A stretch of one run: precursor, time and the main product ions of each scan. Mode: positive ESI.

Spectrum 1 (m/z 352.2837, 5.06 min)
Masse 350.238 Int. 100, Masse 292.207 Int. 89, Masse 150.015 Int. 80, Masse 329.153 Int. 77, Masse 210.121 Int. 70, Masse 307.130 Int. 69, Masse 137.134 Int. 64, Masse 276.999 Int. 64, Masse 346.671 Int. 64, Masse 349.177 Int. 64, Masse 314.258 Int. 63, Masse 350.204 Int. 63, Masse 219.097 Int. 61, Masse 236.133 Int. 61

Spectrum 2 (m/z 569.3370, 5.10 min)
Masse 569.329 Int. 100, Masse 567.296 Int. 32, Masse 267.038 Int. 27, Masse 567.607 Int. 25, Masse 110.100 Int. 22, Masse 482.060 Int. 22, Masse 567.347 Int. 22, Masse 280.168 Int. 21, Masse 297.133 Int. 21, Masse 553.304 Int. 21, Masse 139.035 Int. 20, Masse 485.268 Int. 20, Masse 518.682 Int. 20, Masse 123.079 Int. 20

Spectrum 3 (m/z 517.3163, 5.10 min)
Masse 515.327 Int. 100, Masse 342.191 Int. 98, Masse 203.109 Int. 95, Masse 109.067 Int. 89, Masse 409.273 Int. 87, Masse 468.816 Int. 86, Masse 319.188 Int. 84, Masse 384.228 Int. 84, Masse 163.055 Int. 82, Masse 273.950 Int. 82, Masse 435.264 Int. 82, Masse 243.228 Int. 81, Masse 372.356 Int. 77, Masse 377.114 Int. 77

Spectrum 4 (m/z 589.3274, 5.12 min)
Masse 553.304 Int. 100, Masse 571.314 Int. 68, Masse 401.217 Int. 59, Masse 227.128 Int. 51, Masse 554.299 Int. 34, Masse 402.213 Int. 30, Masse 383.204 Int. 28, Masse 213.114 Int. 22, Masse 415.229 Int. 22, Masse 123.081 Int. 21, Masse 397.223 Int. 20, Masse 587.302 Int. 19, Masse 572.312 Int. 18, Masse 398.225 Int. 18

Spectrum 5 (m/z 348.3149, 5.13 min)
Masse 348.313 Int. 100, Masse 330.296 Int. 97, Masse 218.167 Int. 72, Masse 211.096 Int. 57, Masse 254.083 Int. 43, Masse 211.140 Int. 41, Masse 287.197 Int. 35, Masse 173.992 Int. 34, Masse 93.068 Int. 31, Masse 142.122 Int. 31, Masse 254.229 Int. 30, Masse 346.169 Int. 30, Masse 181.048 Int. 29, Masse 317.172 Int. 29

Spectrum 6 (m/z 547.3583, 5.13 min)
Masse 373.879 Int. 100, Masse 445.293 Int. 100, Masse 545.339 Int. 87, Masse 545.298 Int. 80, Masse 93.068 Int. 76, Masse 423.405 Int. 75, Masse 526.339 Int. 75, Masse 224.139 Int. 73, Masse 287.234 Int. 73, Masse 427.234 Int. 72, Masse 229.143 Int. 70, Masse 529.389 Int. 70, Masse 163.113 Int. 69, Masse 198.101 Int. 69

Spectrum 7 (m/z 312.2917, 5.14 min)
Masse 251.164 Int. 100, Masse 295.202 Int. 79, Masse 221.034 Int. 76, Masse 104.065 Int. 69, Masse 303.171 Int. 68, Masse 101.042 Int. 65, Masse 215.182 Int. 63, Masse 149.095 Int. 62, Masse 269.143 Int. 62, Masse 295.279 Int. 61, Masse 144.892 Int. 58, Masse 260.259 Int. 55, Masse 159.122 Int. 49, Masse 167.064 Int. 49

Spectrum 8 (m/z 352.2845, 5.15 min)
Masse 135.010 Int. 100, Masse 298.139 Int. 70, Masse 282.087 Int. 67, Masse 189.053 Int. 63, Masse 218.171 Int. 62, Masse 220.972 Int. 62, Masse 304.239 Int. 62, Masse 313.183 Int. 62, Masse 133.893 Int. 60, Masse 293.133 Int. 59, Masse 298.198 Int. 56, Masse 152.112 Int. 55, Masse 163.035 Int. 55, Masse 225.139 Int. 55

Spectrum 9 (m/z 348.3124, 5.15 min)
Masse 348.312 Int. 100, Masse 310.281 Int. 34, Masse 246.133 Int. 32, Masse 269.205 Int. 31, Masse 313.232 Int. 31, Masse 219.165 Int. 30, Masse 346.310 Int. 30, Masse 169.115 Int. 27, Masse 110.977 Int. 27, Masse 267.175 Int. 27, Masse 312.293 Int. 27, Masse 330.179 Int. 27, Masse 151.034 Int. 26, Masse 169.097 Int. 25

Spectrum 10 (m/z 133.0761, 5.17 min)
Masse 133.076 Int. 100, Masse 95.987 Int. 21, Masse 121.043 Int. 20, Masse 131.060 Int. 19, Masse 121.091 Int. 18

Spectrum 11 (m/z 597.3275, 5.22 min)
Masse 595.339 Int. 100, Masse 597.328 Int. 88, Masse 585.960 Int. 27, Masse 441.188 Int. 26, Masse 227.125 Int. 26, Masse 308.252 Int. 26, Masse 207.151 Int. 24, Masse 137.099 Int. 23, Masse 295.222 Int. 23, Masse 119.084 Int. 23, Masse 581.330 Int. 22, Masse 219.100 Int. 22, Masse 351.158 Int. 22, Masse 185.097 Int. 21

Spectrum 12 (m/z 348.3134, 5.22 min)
Masse 348.313 Int. 100, Masse 337.190 Int. 23, Masse 227.058 Int. 23, Masse 185.086 Int. 21, Masse 115.056 Int. 18, Masse 285.194 Int. 18, Masse 183.102 Int. 18, Masse 333.205 Int. 18, Masse 195.078 Int. 17, Masse 332.196 Int. 17, Masse 265.252 Int. 17, Masse 327.166 Int. 17, Masse 291.163 Int. 16, Masse 340.690 Int. 16

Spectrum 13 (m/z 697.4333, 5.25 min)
Masse 697.429 Int. 100, Masse 371.326 Int. 31, Masse 695.384 Int. 24, Masse 318.303 Int. 23, Masse 393.314 Int. 23, Masse 238.260 Int. 21, Masse 492.334 Int. 21, Masse 509.324 Int. 21, Masse 667.701 Int. 18, Masse 211.204 Int. 18, Masse 550.255 Int. 17, Masse 336.216 Int. 16, Masse 76.991 Int. 16, Masse 252.132 Int. 16

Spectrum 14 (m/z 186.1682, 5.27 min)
Masse 186.166 Int. 100, Masse 128.105 Int. 20, Masse 131.005 Int. 12, Masse 156.136 Int. 11, Masse 138.040 Int. 10, Masse 146.996 Int. 10, Masse 115.092 Int. 9, Masse 96.079 Int. 8, Masse 142.124 Int. 8, Masse 177.093 Int. 8, Masse 168.136 Int. 7

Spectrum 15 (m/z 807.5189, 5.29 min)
Masse 393.309 Int. 100, Masse 394.313 Int. 36, Masse 437.192 Int. 21, Masse 335.300 Int. 10, Masse 290.248 Int. 10, Masse 804.497 Int. 10, Masse 453.171 Int. 10, Masse 269.316 Int. 8, Masse 241.111 Int. 8, Masse 805.514 Int. 7, Masse 318.300 Int. 7, Masse 268.264 Int. 7, Masse 319.249 Int. 7, Masse 229.143 Int. 7

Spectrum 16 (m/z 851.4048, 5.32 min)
Masse 437.194 Int. 100, Masse 393.308 Int. 24, Masse 438.196 Int. 21, Masse 849.433 Int. 20, Masse 824.807 Int. 18, Masse 706.050 Int. 17, Masse 439.222 Int. 16, Masse 286.146 Int. 16, Masse 307.113 Int. 15, Masse 761.085 Int. 15, Masse 149.049 Int. 14, Masse 227.126 Int. 14, Masse 348.370 Int. 14, Masse 511.317 Int. 14

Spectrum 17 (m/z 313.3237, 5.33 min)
Masse 313.321 Int. 100, Masse 268.260 Int. 54, Masse 207.040 Int. 9, Masse 273.190 Int. 8, Masse 183.881 Int. 8, Masse 311.237 Int. 8, Masse 251.164 Int. 7, Masse 273.111 Int. 7, Masse 117.071 Int. 7, Masse 125.093 Int. 7, Masse 240.740 Int. 7, Masse 203.025 Int. 7, Masse 253.104 Int. 7, Masse 167.105 Int. 6

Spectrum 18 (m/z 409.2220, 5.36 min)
Masse 409.218 Int. 100, Masse 407.243 Int. 26, Masse 268.138 Int. 14, Masse 210.213 Int. 13, Masse 329.189 Int. 13, Masse 363.182 Int. 13, Masse 110.071 Int. 12, Masse 330.168 Int. 12, Masse 351.263 Int. 12, Masse 199.004 Int. 12, Masse 211.077 Int. 12, Masse 273.177 Int. 12, Masse 329.218 Int. 12, Masse 391.684 Int. 12

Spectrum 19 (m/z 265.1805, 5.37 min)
Masse 263.159 Int. 100, Masse 222.133 Int. 85, Masse 91.057 Int. 68, Masse 161.951 Int. 62, Masse 221.143 Int. 60, Masse 245.144 Int. 60, Masse 144.988 Int. 59, Masse 165.168 Int. 59, Masse 235.220 Int. 58, Masse 219.014 Int. 53, Masse 161.984 Int. 49, Masse 221.028 Int. 45, Masse 189.096 Int. 44, Masse 263.101 Int. 44

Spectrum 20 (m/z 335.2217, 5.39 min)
Masse 335.221 Int. 100, Masse 333.197 Int. 31, Masse 138.080 Int. 23, Masse 208.218 Int. 19, Masse 152.918 Int. 18, Masse 283.117 Int. 18, Masse 185.133 Int. 18, Masse 234.265 Int. 17, Masse 316.148 Int. 17, Masse 333.162 Int. 17, Masse 115.039 Int. 17, Masse 117.065 Int. 16, Masse 281.238 Int. 16, Masse 333.256 Int. 16

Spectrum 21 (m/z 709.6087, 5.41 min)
Masse 366.298 Int. 100, Masse 367.301 Int. 33, Masse 707.471 Int. 14, Masse 368.236 Int. 11, Masse 139.073 Int. 11, Masse 131.083 Int. 11, Masse 365.238 Int. 11, Masse 374.680 Int. 11, Masse 345.331 Int. 10, Masse 371.102 Int. 10, Masse 181.125 Int. 10, Masse 598.333 Int. 10, Masse 112.072 Int. 9, Masse 246.839 Int. 9

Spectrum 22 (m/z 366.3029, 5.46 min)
Masse 251.125 Int. 100, Masse 347.891 Int. 100, Masse 239.130 Int. 96, Masse 262.220 Int. 95, Masse 232.065 Int. 89, Masse 249.136 Int. 87, Masse 150.093 Int. 82, Masse 151.119 Int. 82, Masse 116.003 Int. 77, Masse 354.721 Int. 77, Masse 307.950 Int. 75, Masse 307.189 Int. 73, Masse 187.112 Int. 70, Masse 309.128 Int. 70

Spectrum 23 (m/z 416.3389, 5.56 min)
Masse 416.338 Int. 100, Masse 414.355 Int. 31, Masse 261.136 Int. 26, Masse 260.918 Int. 25, Masse 181.123 Int. 24, Masse 127.076 Int. 24, Masse 149.020 Int. 24, Masse 220.091 Int. 24, Masse 275.161 Int. 22, Masse 397.305 Int. 22, Masse 239.097 Int. 20, Masse 293.107 Int. 20, Masse 340.203 Int. 20, Masse 141.090 Int. 19

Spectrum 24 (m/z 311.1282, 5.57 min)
Masse 311.127 Int. 100, Masse 142.938 Int. 78, Masse 309.203 Int. 49, Masse 294.208 Int. 28, Masse 251.164 Int. 27, Masse 147.122 Int. 25, Masse 296.302 Int. 24, Masse 133.098 Int. 22, Masse 225.091 Int. 22, Masse 309.133 Int. 21, Masse 295.226 Int. 21, Masse 111.118 Int. 20, Masse 273.030 Int. 20, Masse 95.087 Int. 19

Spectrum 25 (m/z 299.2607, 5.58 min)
Masse 282.279 Int. 100, Masse 283.283 Int. 36, Masse 281.259 Int. 20, Masse 297.191 Int. 19, Masse 166.001 Int. 17, Masse 122.070 Int. 17, Masse 111.082 Int. 16, Masse 242.153 Int. 15, Masse 257.272 Int. 15, Masse 265.270 Int. 15, Masse 282.181 Int. 15, Masse 232.144 Int. 15, Masse 251.237 Int. 15, Masse 139.074 Int. 14

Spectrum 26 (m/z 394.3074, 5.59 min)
Masse 394.306 Int. 100, Masse 375.220 Int. 29, Masse 337.093 Int. 28, Masse 110.071 Int. 21, Masse 156.079 Int. 18, Masse 303.152 Int. 17, Masse 157.073 Int. 17, Masse 219.162 Int. 17, Masse 249.042 Int. 16, Masse 298.721 Int. 16, Masse 350.163 Int. 16, Masse 392.261 Int. 16, Masse 311.132 Int. 16, Masse 371.244 Int. 16

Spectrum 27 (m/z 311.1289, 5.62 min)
Masse 309.207 Int. 100, Masse 296.290 Int. 96, Masse 309.179 Int. 67, Masse 249.218 Int. 54, Masse 271.158 Int. 51, Masse 221.033 Int. 50, Masse 242.171 Int. 50, Masse 251.091 Int. 49, Masse 268.268 Int. 49, Masse 277.209 Int. 49, Masse 291.143 Int. 44, Masse 142.934 Int. 43, Masse 259.222 Int. 41, Masse 144.938 Int. 40

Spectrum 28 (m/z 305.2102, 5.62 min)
Masse 305.206 Int. 100, Masse 303.190 Int. 65, Masse 211.062 Int. 35, Masse 136.918 Int. 31, Masse 173.082 Int. 30, Masse 200.852 Int. 27, Masse 259.168 Int. 27, Masse 123.046 Int. 26, Masse 284.290 Int. 26, Masse 285.298 Int. 24, Masse 95.081 Int. 23, Masse 172.091 Int. 23, Masse 301.084 Int. 23, Masse 244.982 Int. 23

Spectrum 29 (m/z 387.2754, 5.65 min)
Masse 387.271 Int. 100, Masse 369.270 Int. 21, Masse 145.105 Int. 19, Masse 371.243 Int. 18, Masse 192.110 Int. 16, Masse 263.789 Int. 15, Masse 173.087 Int. 15, Masse 113.066 Int. 14, Masse 326.304 Int. 14, Masse 370.293 Int. 14, Masse 249.177 Int. 14, Masse 369.329 Int. 13, Masse 368.209 Int. 12, Masse 367.186 Int. 12

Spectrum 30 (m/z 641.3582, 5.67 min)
Masse 639.368 Int. 100, Masse 583.323 Int. 56, Masse 623.352 Int. 48, Masse 584.059 Int. 46, Masse 143.108 Int. 43, Masse 630.314 Int. 42, Masse 503.351 Int. 41, Masse 107.081 Int. 40, Masse 303.302 Int. 40, Masse 393.715 Int. 40, Masse 353.298 Int. 39, Masse 398.235 Int. 39, Masse 161.094 Int. 38, Masse 348.196 Int. 38

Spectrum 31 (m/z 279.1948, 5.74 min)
Masse 180.133 Int. 100, Masse 133.102 Int. 96, Masse 277.213 Int. 96, Masse 123.116 Int. 94, Masse 277.268 Int. 94, Masse 263.198 Int. 92, Masse 78.891 Int. 88, Masse 156.074 Int. 88, Masse 106.965 Int. 83, Masse 205.137 Int. 83, Masse 165.161 Int. 81, Masse 93.066 Int. 77, Masse 131.001 Int. 77, Masse 250.080 Int. 77

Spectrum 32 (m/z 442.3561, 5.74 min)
Masse 364.689 Int. 100, Masse 326.306 Int. 85, Masse 384.193 Int. 85, Masse 304.739 Int. 83, Masse 296.194 Int. 82, Masse 132.110 Int. 77, Masse 365.153 Int. 74, Masse 227.162 Int. 72, Masse 369.096 Int. 72, Masse 381.300 Int. 71, Masse 381.673 Int. 71, Masse 373.190 Int. 69, Masse 425.266 Int. 68, Masse 134.999 Int. 66

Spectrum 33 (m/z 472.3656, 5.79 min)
Masse 472.365 Int. 100, Masse 393.707 Int. 55, Masse 470.298 Int. 52, Masse 351.147 Int. 43, Masse 426.206 Int. 42, Masse 142.079 Int. 41, Masse 131.067 Int. 41, Masse 337.111 Int. 41, Masse 305.218 Int. 40, Masse 247.152 Int. 39, Masse 133.100 Int. 38, Masse 335.195 Int. 38, Masse 430.164 Int. 38, Masse 436.377 Int. 37

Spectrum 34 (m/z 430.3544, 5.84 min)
Masse 430.356 Int. 100, Masse 428.272 Int. 58, Masse 119.091 Int. 44, Masse 256.156 Int. 43, Masse 100.988 Int. 41, Masse 295.232 Int. 41, Masse 299.133 Int. 39, Masse 119.998 Int. 38, Masse 263.127 Int. 35, Masse 389.281 Int. 35, Masse 291.106 Int. 34, Masse 315.162 Int. 34, Masse 428.210 Int. 34, Masse 135.117 Int. 34

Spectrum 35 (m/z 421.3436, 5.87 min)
Masse 421.340 Int. 100, Masse 296.291 Int. 11, Masse 126.053 Int. 7, Masse 363.330 Int. 4, Masse 419.233 Int. 4, Masse 419.280 Int. 4, Masse 419.352 Int. 4, Masse 390.275 Int. 3, Masse 412.881 Int. 3, Masse 412.946 Int. 3, Masse 318.273 Int. 3, Masse 338.171 Int. 3, Masse 153.951 Int. 3, Masse 297.288 Int. 3

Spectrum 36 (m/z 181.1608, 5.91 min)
Masse 181.160 Int. 100, Masse 163.150 Int. 51, Masse 107.083 Int. 45, Masse 167.880 Int. 44, Masse 124.109 Int. 40, Masse 109.098 Int. 38, Masse 91.986 Int. 36, Masse 121.104 Int. 33

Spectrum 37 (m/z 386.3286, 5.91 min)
Masse 386.327 Int. 100, Masse 269.247 Int. 15, Masse 145.101 Int. 8, Masse 292.078 Int. 8, Masse 304.829 Int. 8, Masse 269.104 Int. 7, Masse 353.231 Int. 6, Masse 106.064 Int. 6, Masse 293.212 Int. 6, Masse 122.096 Int. 6, Masse 283.238 Int. 6, Masse 293.137 Int. 6, Masse 124.030 Int. 6, Masse 231.753 Int. 6

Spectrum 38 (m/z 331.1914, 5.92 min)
Masse 331.187 Int. 100, Masse 253.216 Int. 25, Masse 289.158 Int. 17, Masse 313.187 Int. 14, Masse 203.183 Int. 9, Masse 229.040 Int. 7, Masse 185.122 Int. 7, Masse 76.944 Int. 7, Masse 204.183 Int. 7, Masse 159.082 Int. 7, Masse 314.186 Int. 7, Masse 255.226 Int. 7, Masse 270.225 Int. 6, Masse 201.160 Int. 6

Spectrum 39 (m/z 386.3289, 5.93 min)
Masse 386.325 Int. 100, Masse 255.231 Int. 24, Masse 269.245 Int. 24, Masse 348.697 Int. 16, Masse 283.292 Int. 11, Masse 317.005 Int. 11, Masse 149.125 Int. 11, Masse 191.102 Int. 11, Masse 332.661 Int. 11, Masse 127.043 Int. 11, Masse 270.261 Int. 10, Masse 207.103 Int. 10, Masse 95.079 Int. 9, Masse 203.970 Int. 9

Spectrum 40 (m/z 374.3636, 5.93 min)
Masse 374.359 Int. 100, Masse 253.212 Int. 17, Masse 316.258 Int. 13, Masse 221.196 Int. 12, Masse 333.180 Int. 11, Masse 250.058 Int. 11, Masse 130.114 Int. 11, Masse 279.133 Int. 11, Masse 359.260 Int. 11, Masse 354.253 Int. 10, Masse 359.320 Int. 10, Masse 245.141 Int. 9, Masse 253.246 Int. 9, Masse 313.712 Int. 9

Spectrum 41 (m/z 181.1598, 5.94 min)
Masse 137.097 Int. 100, Masse 165.125 Int. 82, Masse 145.826 Int. 77, Masse 161.064 Int. 43

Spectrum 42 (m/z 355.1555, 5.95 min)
Masse 355.151 Int. 100, Masse 296.294 Int. 45, Masse 313.183 Int. 38, Masse 297.293 Int. 15, Masse 331.187 Int. 15, Masse 321.311 Int. 13, Masse 109.061 Int. 12, Masse 203.186 Int. 11, Masse 295.290 Int. 11, Masse 181.160 Int. 9, Masse 187.112 Int. 9, Masse 227.078 Int. 9, Masse 314.192 Int. 9, Masse 255.229 Int. 9

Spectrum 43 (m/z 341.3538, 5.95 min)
Masse 341.351 Int. 100, Masse 296.293 Int. 24, Masse 297.298 Int. 16, Masse 163.078 Int. 14, Masse 131.048 Int. 14, Masse 280.198 Int. 14, Masse 149.017 Int. 13, Masse 279.199 Int. 13, Masse 328.247 Int. 12, Masse 339.182 Int. 12, Masse 339.256 Int. 12, Masse 299.161 Int. 11, Masse 325.197 Int. 11, Masse 313.208 Int. 11

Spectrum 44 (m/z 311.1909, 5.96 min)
Masse 309.205 Int. 100, Masse 198.145 Int. 81, Masse 272.132 Int. 81, Masse 146.960 Int. 76, Masse 202.044 Int. 75, Masse 144.060 Int. 72, Masse 266.261 Int. 72, Masse 291.193 Int. 71, Masse 159.014 Int. 69, Masse 213.955 Int. 69, Masse 131.007 Int. 68, Masse 93.056 Int. 65, Masse 127.110 Int. 65, Masse 245.185 Int. 62

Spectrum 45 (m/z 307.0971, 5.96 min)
Masse 305.295 Int. 100, Masse 207.128 Int. 61, Masse 256.162 Int. 60, Masse 127.078 Int. 59, Masse 263.211 Int. 57, Masse 265.165 Int. 54, Masse 305.157 Int. 51, Masse 274.138 Int. 49, Masse 299.116 Int. 49, Masse 260.274 Int. 47, Masse 268.141 Int. 47, Masse 289.204 Int. 43, Masse 132.994 Int. 42, Masse 162.037 Int. 42

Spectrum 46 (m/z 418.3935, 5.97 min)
Masse 418.391 Int. 100, Masse 132.099 Int. 23, Masse 356.343 Int. 14, Masse 247.133 Int. 11, Masse 305.218 Int. 11, Masse 281.205 Int. 11, Masse 409.205 Int. 11, Masse 357.143 Int. 10, Masse 129.056 Int. 10, Masse 339.138 Int. 10, Masse 399.744 Int. 10, Masse 209.127 Int. 10, Masse 301.910 Int. 9, Masse 174.031 Int. 9

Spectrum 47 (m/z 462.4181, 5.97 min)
Masse 460.379 Int. 100, Masse 171.137 Int. 91, Masse 301.098 Int. 81, Masse 195.101 Int. 80, Masse 400.946 Int. 80, Masse 402.945 Int. 76, Masse 205.160 Int. 67, Masse 291.160 Int. 67, Masse 223.285 Int. 66, Masse 270.113 Int. 66, Masse 409.270 Int. 66, Masse 90.920 Int. 63, Masse 268.301 Int. 63, Masse 176.101 Int. 61

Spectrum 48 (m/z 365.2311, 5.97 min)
Masse 365.231 Int. 100, Masse 363.253 Int. 27, Masse 363.208 Int. 26, Masse 301.879 Int. 17, Masse 322.293 Int. 16, Masse 107.083 Int. 15, Masse 235.171 Int. 15, Masse 342.681 Int. 15, Masse 329.200 Int. 14, Masse 163.075 Int. 13, Masse 325.158 Int. 12, Masse 303.021 Int. 12, Masse 205.117 Int. 12, Masse 277.175 Int. 11

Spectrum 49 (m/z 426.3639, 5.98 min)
Masse 307.262 Int. 100, Masse 424.324 Int. 50, Masse 98.024 Int. 40, Masse 175.110 Int. 39, Masse 203.104 Int. 35, Masse 407.267 Int. 35, Masse 266.154 Int. 34, Masse 383.756 Int. 34, Masse 243.095 Int. 33, Masse 309.296 Int. 32, Masse 253.218 Int. 31, Masse 107.085 Int. 30, Masse 151.109 Int. 30, Masse 297.178 Int. 30

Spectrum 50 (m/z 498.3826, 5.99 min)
Masse 498.376 Int. 100, Masse 409.177 Int. 34, Masse 496.334 Int. 32, Masse 389.234 Int. 25, Masse 392.846 Int. 24, Masse 451.836 Int. 23, Masse 342.195 Int. 22, Masse 438.192 Int. 22, Masse 483.302 Int. 20, Masse 216.990 Int. 19, Masse 121.104 Int. 18, Masse 336.187 Int. 18, Masse 413.265 Int. 18, Masse 145.065 Int. 18

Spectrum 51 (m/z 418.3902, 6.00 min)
Masse 418.389 Int. 100, Masse 245.150 Int. 20, Masse 359.135 Int. 18, Masse 402.282 Int. 17, Masse 183.175 Int. 17, Masse 400.385 Int. 16, Masse 181.123 Int. 16, Masse 398.245 Int. 16, Masse 398.217 Int. 15, Masse 135.001 Int. 15, Masse 356.267 Int. 15, Masse 333.176 Int. 15, Masse 348.418 Int. 14, Masse 119.085 Int. 14

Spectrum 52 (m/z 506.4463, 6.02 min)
Masse 312.319 Int. 100, Masse 503.255 Int. 100, Masse 102.093 Int. 79, Masse 176.030 Int. 71, Masse 267.282 Int. 70, Masse 449.837 Int. 69, Masse 305.208 Int. 67, Masse 265.213 Int. 61, Masse 370.163 Int. 61, Masse 489.357 Int. 61, Masse 504.325 Int. 61, Masse 467.292 Int. 60, Masse 195.944 Int. 59, Masse 247.243 Int. 58

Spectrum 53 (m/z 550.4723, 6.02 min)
Masse 548.353 Int. 100, Masse 355.154 Int. 69, Masse 525.148 Int. 61, Masse 283.161 Int. 49, Masse 468.291 Int. 49, Masse 111.042 Int. 47, Masse 95.083 Int. 45, Masse 293.208 Int. 41, Masse 451.210 Int. 41, Masse 475.207 Int. 39, Masse 233.149 Int. 38, Masse 499.092 Int. 38, Masse 316.177 Int. 37, Masse 444.425 Int. 37

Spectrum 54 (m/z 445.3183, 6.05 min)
Masse 445.314 Int. 100, Masse 357.149 Int. 12, Masse 443.286 Int. 12, Masse 195.106 Int. 10, Masse 251.864 Int. 8, Masse 427.250 Int. 8, Masse 153.090 Int. 8, Masse 443.318 Int. 8, Masse 225.115 Int. 7, Masse 251.135 Int. 7, Masse 334.140 Int. 7, Masse 109.046 Int. 7, Masse 331.652 Int. 7, Masse 372.107 Int. 7

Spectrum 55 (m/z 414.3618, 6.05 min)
Masse 414.356 Int. 100, Masse 295.262 Int. 92, Masse 412.348 Int. 37, Masse 383.183 Int. 28, Masse 325.326 Int. 27, Masse 353.014 Int. 25, Masse 372.161 Int. 24, Masse 388.186 Int. 23, Masse 263.117 Int. 23, Masse 349.210 Int. 22, Masse 385.200 Int. 22, Masse 412.323 Int. 22, Masse 376.164 Int. 21, Masse 228.201 Int. 21

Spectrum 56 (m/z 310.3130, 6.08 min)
Masse 310.313 Int. 100, Masse 249.187 Int. 35, Masse 170.872 Int. 35, Masse 151.073 Int. 34, Masse 105.066 Int. 33, Masse 308.188 Int. 33, Masse 108.016 Int. 32, Masse 274.188 Int. 31, Masse 291.205 Int. 31, Masse 112.000 Int. 29, Masse 185.027 Int. 29, Masse 161.122 Int. 28, Masse 179.144 Int. 27, Masse 193.121 Int. 27

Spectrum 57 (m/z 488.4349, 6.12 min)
Masse 486.377 Int. 100, Masse 406.172 Int. 42, Masse 427.423 Int. 41, Masse 143.123 Int. 36, Masse 291.085 Int. 35, Masse 397.090 Int. 33, Masse 290.186 Int. 31, Masse 121.104 Int. 29, Masse 135.091 Int. 29, Masse 213.039 Int. 29, Masse 245.138 Int. 29, Masse 313.274 Int. 29, Masse 393.160 Int. 28, Masse 116.066 Int. 27

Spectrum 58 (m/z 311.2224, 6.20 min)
Masse 311.224 Int. 100, Masse 181.992 Int. 41, Masse 266.174 Int. 40, Masse 181.182 Int. 32, Masse 224.897 Int. 31, Masse 268.145 Int. 29, Masse 161.109 Int. 28, Masse 207.111 Int. 28, Masse 135.082 Int. 27, Masse 93.075 Int. 26, Masse 309.240 Int. 26, Masse 309.129 Int. 25, Masse 309.170 Int. 25, Masse 95.083 Int. 25

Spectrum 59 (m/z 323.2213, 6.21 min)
Masse 323.217 Int. 100, Masse 321.236 Int. 23, Masse 199.181 Int. 6, Masse 307.273 Int. 5, Masse 265.064 Int. 5, Masse 203.172 Int. 5, Masse 173.135 Int. 4, Masse 173.192 Int. 4, Masse 163.060 Int. 4, Masse 209.115 Int. 4, Masse 229.189 Int. 4, Masse 273.799 Int. 4, Masse 280.345 Int. 4, Masse 109.104 Int. 4

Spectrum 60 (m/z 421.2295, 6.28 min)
Masse 341.265 Int. 100, Masse 421.228 Int. 61, Masse 342.263 Int. 30, Masse 419.252 Int. 14, Masse 249.130 Int. 11, Masse 419.278 Int. 10, Masse 242.140 Int. 10, Masse 151.952 Int. 9, Masse 289.092 Int. 8, Masse 380.154 Int. 8, Masse 146.979 Int. 7, Masse 183.166 Int. 7, Masse 211.024 Int. 7, Masse 160.957 Int. 7

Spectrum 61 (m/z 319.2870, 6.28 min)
Masse 317.209 Int. 100, Masse 304.235 Int. 69, Masse 93.066 Int. 56, Masse 240.128 Int. 52, Masse 317.089 Int. 52, Masse 162.047 Int. 50, Masse 261.229 Int. 50, Masse 261.190 Int. 49, Masse 236.111 Int. 48, Masse 317.122 Int. 46, Masse 119.017 Int. 45, Masse 200.100 Int. 45, Masse 249.146 Int. 45, Masse 263.243 Int. 44

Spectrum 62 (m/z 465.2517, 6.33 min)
Masse 385.290 Int. 100, Masse 386.295 Int. 30, Masse 463.296 Int. 8, Masse 462.298 Int. 7, Masse 385.350 Int. 6, Masse 105.070 Int. 6, Masse 448.285 Int. 6, Masse 462.166 Int. 6, Masse 195.095 Int. 6, Masse 209.176 Int. 6, Masse 440.273 Int. 6, Masse 112.986 Int. 5, Masse 270.948 Int. 5, Masse 303.826 Int. 5

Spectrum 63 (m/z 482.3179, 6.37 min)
Masse 482.314 Int. 100, Masse 283.262 Int. 62, Masse 284.265 Int. 29, Masse 244.079 Int. 14, Masse 459.227 Int. 7, Masse 402.364 Int. 7, Masse 479.446 Int. 6, Masse 137.127 Int. 5, Masse 479.304 Int. 5, Masse 264.899 Int. 5, Masse 202.925 Int. 5, Masse 284.314 Int. 5, Masse 243.167 Int. 5, Masse 380.298 Int. 5

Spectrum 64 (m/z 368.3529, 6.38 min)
Masse 368.348 Int. 100, Masse 327.198 Int. 23, Masse 257.163 Int. 14, Masse 257.109 Int. 13, Masse 313.225 Int. 13, Masse 136.083 Int. 12, Masse 299.198 Int. 12, Masse 186.136 Int. 12, Masse 271.214 Int. 11, Masse 345.216 Int. 11, Masse 292.136 Int. 11, Masse 305.072 Int. 11, Masse 314.163 Int. 11, Masse 350.345 Int. 10

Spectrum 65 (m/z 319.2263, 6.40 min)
Masse 319.222 Int. 100, Masse 317.208 Int. 10, Masse 301.202 Int. 8, Masse 123.079 Int. 8, Masse 150.093 Int. 7, Masse 263.243 Int. 6, Masse 172.988 Int. 6, Masse 305.173 Int. 6, Masse 128.058 Int. 6, Masse 301.146 Int. 6, Masse 317.122 Int. 6, Masse 239.133 Int. 5, Masse 179.871 Int. 5, Masse 194.984 Int. 5

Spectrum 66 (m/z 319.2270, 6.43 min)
Masse 301.212 Int. 100, Masse 303.225 Int. 41, Masse 317.204 Int. 41, Masse 215.833 Int. 35, Masse 226.098 Int. 33, Masse 263.107 Int. 31, Masse 151.092 Int. 30, Masse 188.125 Int. 30, Masse 263.159 Int. 29, Masse 299.263 Int. 29, Masse 155.091 Int. 25, Masse 264.086 Int. 25, Masse 155.180 Int. 24, Masse 193.201 Int. 23

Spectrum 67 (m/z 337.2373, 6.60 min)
Masse 337.233 Int. 100, Masse 335.225 Int. 28, Masse 326.192 Int. 23, Masse 297.216 Int. 19, Masse 273.190 Int. 19, Masse 292.136 Int. 18, Masse 335.174 Int. 17, Masse 277.135 Int. 16, Masse 244.989 Int. 15, Masse 199.080 Int. 15, Masse 226.215 Int. 13, Masse 117.050 Int. 12, Masse 295.219 Int. 12, Masse 295.191 Int. 11

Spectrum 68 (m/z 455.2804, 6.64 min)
Masse 455.275 Int. 100, Masse 453.291 Int. 38, Masse 188.102 Int. 25, Masse 453.239 Int. 21, Masse 209.192 Int. 16, Masse 453.733 Int. 15, Masse 111.080 Int. 15, Masse 272.188 Int. 13, Masse 257.252 Int. 13, Masse 294.200 Int. 13, Masse 309.279 Int. 13, Masse 437.222 Int. 13, Masse 267.073 Int. 13, Masse 394.307 Int. 13

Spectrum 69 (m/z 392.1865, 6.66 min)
Masse 392.181 Int. 100, Masse 311.252 Int. 19, Masse 307.168 Int. 18, Masse 353.174 Int. 16, Masse 368.129 Int. 14, Masse 267.158 Int. 14, Masse 249.168 Int. 13, Masse 257.243 Int. 13, Masse 370.764 Int. 13, Masse 137.034 Int. 13, Masse 325.234 Int. 13, Masse 390.247 Int. 13, Masse 107.087 Int. 12, Masse 267.282 Int. 12

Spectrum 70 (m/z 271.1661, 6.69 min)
Masse 271.165 Int. 100, Masse 225.183 Int. 38, Masse 210.187 Int. 32, Masse 123.121 Int. 24, Masse 207.208 Int. 22, Masse 152.814 Int. 22, Masse 228.198 Int. 20, Masse 202.132 Int. 20, Masse 227.207 Int. 20, Masse 251.230 Int. 18, Masse 132.960 Int. 17, Masse 133.098 Int. 17, Masse 182.096 Int. 17, Masse 253.221 Int. 17

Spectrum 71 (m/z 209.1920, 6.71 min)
Masse 209.192 Int. 100, Masse 107.085 Int. 58, Masse 170.994 Int. 58, Masse 187.210 Int. 58, Masse 135.119 Int. 57, Masse 100.052 Int. 52, Masse 125.132 Int. 49, Masse 109.102 Int. 46, Masse 149.108 Int. 45, Masse 207.137 Int. 45, Masse 191.176 Int. 43, Masse 207.108 Int. 43, Masse 147.027 Int. 41, Masse 188.011 Int. 40

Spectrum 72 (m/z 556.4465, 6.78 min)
Masse 539.417 Int. 100, Masse 495.384 Int. 70, Masse 556.439 Int. 65, Masse 283.264 Int. 36, Masse 257.243 Int. 25, Masse 540.420 Int. 25, Masse 301.269 Int. 18, Masse 316.321 Int. 17, Masse 497.391 Int. 17, Masse 133.089 Int. 16, Masse 327.194 Int. 16, Masse 330.221 Int. 16, Masse 428.233 Int. 16, Masse 538.437 Int. 16

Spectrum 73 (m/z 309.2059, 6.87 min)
Masse 309.203 Int. 100, Masse 267.178 Int. 21, Masse 177.122 Int. 21, Masse 144.086 Int. 17, Masse 185.008 Int. 17, Masse 293.245 Int. 17, Masse 267.083 Int. 15, Masse 279.273 Int. 15, Masse 221.152 Int. 15, Masse 219.206 Int. 14, Masse 275.197 Int. 14, Masse 266.206 Int. 14, Masse 274.755 Int. 13, Masse 218.182 Int. 13

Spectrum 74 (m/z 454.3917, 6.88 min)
Masse 454.387 Int. 100, Masse 438.692 Int. 14, Masse 133.082 Int. 13, Masse 320.240 Int. 13, Masse 438.346 Int. 12, Masse 120.031 Int. 12, Masse 177.113 Int. 11, Masse 141.054 Int. 11, Masse 395.315 Int. 10, Masse 435.255 Int. 10, Masse 151.099 Int. 10, Masse 134.966 Int. 10, Masse 148.115 Int. 10, Masse 270.107 Int. 10

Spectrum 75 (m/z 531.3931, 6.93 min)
Masse 529.343 Int. 100, Masse 313.216 Int. 94, Masse 355.215 Int. 39, Masse 393.248 Int. 39, Masse 493.735 Int. 39, Masse 450.233 Int. 38, Masse 372.252 Int. 37, Masse 203.118 Int. 37, Masse 472.303 Int. 37, Masse 265.143 Int. 36, Masse 398.272 Int. 36, Masse 340.763 Int. 35, Masse 416.853 Int. 32, Masse 242.128 Int. 31

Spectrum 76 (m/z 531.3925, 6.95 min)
Masse 529.344 Int. 100, Masse 327.226 Int. 40, Masse 413.260 Int. 39, Masse 528.871 Int. 39, Masse 266.144 Int. 31, Masse 221.069 Int. 30, Masse 454.199 Int. 30, Masse 473.023 Int. 30, Masse 190.127 Int. 29, Masse 293.208 Int. 29, Masse 312.233 Int. 29, Masse 389.273 Int. 29, Masse 106.131 Int. 28, Masse 351.714 Int. 27

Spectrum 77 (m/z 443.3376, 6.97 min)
Masse 443.334 Int. 100, Masse 148.113 Int. 4, Masse 370.765 Int. 4, Masse 411.269 Int. 3, Masse 441.372 Int. 3, Masse 441.126 Int. 3, Masse 212.136 Int. 3, Masse 157.123 Int. 3, Masse 313.204 Int. 3, Masse 173.056 Int. 3, Masse 255.042 Int. 3, Masse 414.967 Int. 3, Masse 425.369 Int. 3, Masse 325.305 Int. 3

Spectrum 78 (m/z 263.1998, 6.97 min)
Masse 261.134 Int. 100, Masse 162.136 Int. 39, Masse 111.088 Int. 32, Masse 109.063 Int. 23, Masse 223.098 Int. 23, Masse 259.986 Int. 19, Masse 185.919 Int. 17, Masse 261.190 Int. 8, Masse 186.188 Int. 6

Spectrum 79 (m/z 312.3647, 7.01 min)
Masse 312.360 Int. 100, Masse 269.190 Int. 5, Masse 293.086 Int. 3, Masse 165.878 Int. 3, Masse 302.772 Int. 3, Masse 145.963 Int. 3, Masse 296.712 Int. 3, Masse 137.025 Int. 3, Masse 147.117 Int. 3, Masse 295.270 Int. 3, Masse 260.734 Int. 2, Masse 262.711 Int. 2, Masse 306.977 Int. 2, Masse 239.238 Int. 2

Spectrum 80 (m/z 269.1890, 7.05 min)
Masse 229.216 Int. 100, Masse 267.154 Int. 64, Masse 193.194 Int. 38, Masse 215.147 Int. 33, Masse 101.058 Int. 31, Masse 125.132 Int. 31, Masse 161.094 Int. 30, Masse 209.086 Int. 30, Masse 186.946 Int. 28, Masse 197.130 Int. 28, Masse 102.992 Int. 28, Masse 151.149 Int. 26, Masse 251.242 Int. 26, Masse 229.131 Int. 25

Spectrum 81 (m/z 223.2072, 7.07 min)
Masse 202.115 Int. 100, Masse 143.065 Int. 98, Masse 98.067 Int. 93, Masse 161.134 Int. 91, Masse 209.081 Int. 82, Masse 95.085 Int. 75, Masse 181.112 Int. 75, Masse 126.971 Int. 73, Masse 196.072 Int. 71, Masse 206.204 Int. 69, Masse 136.118 Int. 67, Masse 161.046 Int. 64, Masse 125.096 Int. 62, Masse 135.128 Int. 58

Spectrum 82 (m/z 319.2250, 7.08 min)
Masse 319.223 Int. 100, Masse 317.203 Int. 23, Masse 135.110 Int. 15, Masse 221.108 Int. 13, Masse 245.222 Int. 13, Masse 265.161 Int. 12, Masse 99.921 Int. 12, Masse 254.229 Int. 12, Masse 171.096 Int. 11, Masse 216.184 Int. 11, Masse 302.152 Int. 11, Masse 123.013 Int. 10, Masse 317.101 Int. 10, Masse 281.188 Int. 10

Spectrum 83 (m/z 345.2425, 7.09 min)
Masse 345.237 Int. 100, Masse 325.271 Int. 69, Masse 323.680 Int. 62, Masse 264.818 Int. 56, Masse 343.223 Int. 56, Masse 123.119 Int. 51, Masse 228.129 Int. 50, Masse 302.194 Int. 50, Masse 121.098 Int. 49, Masse 285.184 Int. 48, Masse 251.256 Int. 46, Masse 125.098 Int. 44, Masse 307.228 Int. 44, Masse 311.259 Int. 42

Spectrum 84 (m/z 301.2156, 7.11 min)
Masse 106.078 Int. 100, Masse 189.123 Int. 87, Masse 237.217 Int. 75, Masse 299.349 Int. 75, Masse 257.166 Int. 71, Masse 219.203 Int. 67, Masse 234.149 Int. 67, Masse 245.213 Int. 65, Masse 149.129 Int. 63, Masse 211.201 Int. 63, Masse 217.195 Int. 63, Masse 135.112 Int. 62, Masse 246.233 Int. 60, Masse 227.122 Int. 54

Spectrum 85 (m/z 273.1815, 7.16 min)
Masse 230.218 Int. 100, Masse 229.221 Int. 37, Masse 271.210 Int. 28, Masse 271.076 Int. 19, Masse 211.209 Int. 18, Masse 210.198 Int. 18, Masse 203.053 Int. 17, Masse 105.082 Int. 15, Masse 202.118 Int. 15, Masse 145.134 Int. 15, Masse 165.091 Int. 15, Masse 212.204 Int. 15, Masse 168.815 Int. 14, Masse 232.225 Int. 14

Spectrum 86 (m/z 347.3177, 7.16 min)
Masse 151.098 Int. 100, Masse 345.239 Int. 59, Masse 285.276 Int. 41, Masse 133.084 Int. 38, Masse 111.113 Int. 36, Masse 215.789 Int. 36, Masse 306.137 Int. 36, Masse 181.120 Int. 34, Masse 218.120 Int. 31, Masse 328.200 Int. 31, Masse 345.149 Int. 31, Masse 253.132 Int. 30, Masse 155.056 Int. 29, Masse 125.134 Int. 28

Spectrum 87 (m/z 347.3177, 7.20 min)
Masse 151.096 Int. 100, Masse 329.214 Int. 100, Masse 221.199 Int. 98, Masse 273.022 Int. 91, Masse 242.243 Int. 84, Masse 133.082 Int. 82, Masse 289.163 Int. 80, Masse 289.272 Int. 80, Masse 290.213 Int. 75, Masse 333.285 Int. 75, Masse 185.130 Int. 71, Masse 345.146 Int. 71, Masse 178.117 Int. 70, Masse 285.174 Int. 70

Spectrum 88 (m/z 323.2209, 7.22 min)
Masse 323.219 Int. 100, Masse 273.861 Int. 22, Masse 188.132 Int. 21, Masse 189.124 Int. 20, Masse 197.174 Int. 19, Masse 265.249 Int. 18, Masse 321.204 Int. 17, Masse 307.264 Int. 15, Masse 287.109 Int. 14, Masse 268.031 Int. 14, Masse 308.188 Int. 13, Masse 191.099 Int. 12, Masse 247.759 Int. 10, Masse 321.245 Int. 10

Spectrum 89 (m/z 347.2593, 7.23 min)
Masse 347.255 Int. 100, Masse 345.246 Int. 25, Masse 237.223 Int. 24, Masse 151.096 Int. 22, Masse 312.707 Int. 22, Masse 111.941 Int. 21, Masse 307.245 Int. 21, Masse 209.124 Int. 21, Masse 152.092 Int. 19, Masse 345.087 Int. 19, Masse 254.248 Int. 18, Masse 253.218 Int. 18, Masse 285.264 Int. 17, Masse 146.112 Int. 16

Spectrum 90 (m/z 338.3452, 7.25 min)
Masse 321.315 Int. 100, Masse 153.146 Int. 49, Masse 171.030 Int. 48, Masse 185.130 Int. 47, Masse 111.117 Int. 46, Masse 322.310 Int. 46, Masse 191.176 Int. 41, Masse 240.236 Int. 41, Masse 268.265 Int. 41, Masse 336.278 Int. 41, Masse 177.124 Int. 39, Masse 303.305 Int. 39, Masse 199.177 Int. 36, Masse 265.278 Int. 36

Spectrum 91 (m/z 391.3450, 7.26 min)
Masse 391.342 Int. 100, Masse 195.117 Int. 50, Masse 139.115 Int. 45, Masse 111.117 Int. 40, Masse 179.178 Int. 40, Masse 196.122 Int. 40, Masse 273.186 Int. 40, Masse 373.263 Int. 38, Masse 199.211 Int. 36, Masse 285.279 Int. 32, Masse 389.194 Int. 31, Masse 133.091 Int. 29, Masse 257.246 Int. 28, Masse 177.106 Int. 26

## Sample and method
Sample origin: Homo sapiens
Instrument: maXis
Study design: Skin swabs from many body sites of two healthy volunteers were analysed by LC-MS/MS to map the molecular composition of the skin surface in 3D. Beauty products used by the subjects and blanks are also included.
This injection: extract: ethanol-water (1:1); material: skin swab; clinical group: healthy; method: electrospray ionization (positive), C18 reverse phase, maXis Impact
Title: 3D molecular analysis of skin surface -man -Woman. MS/MS Data
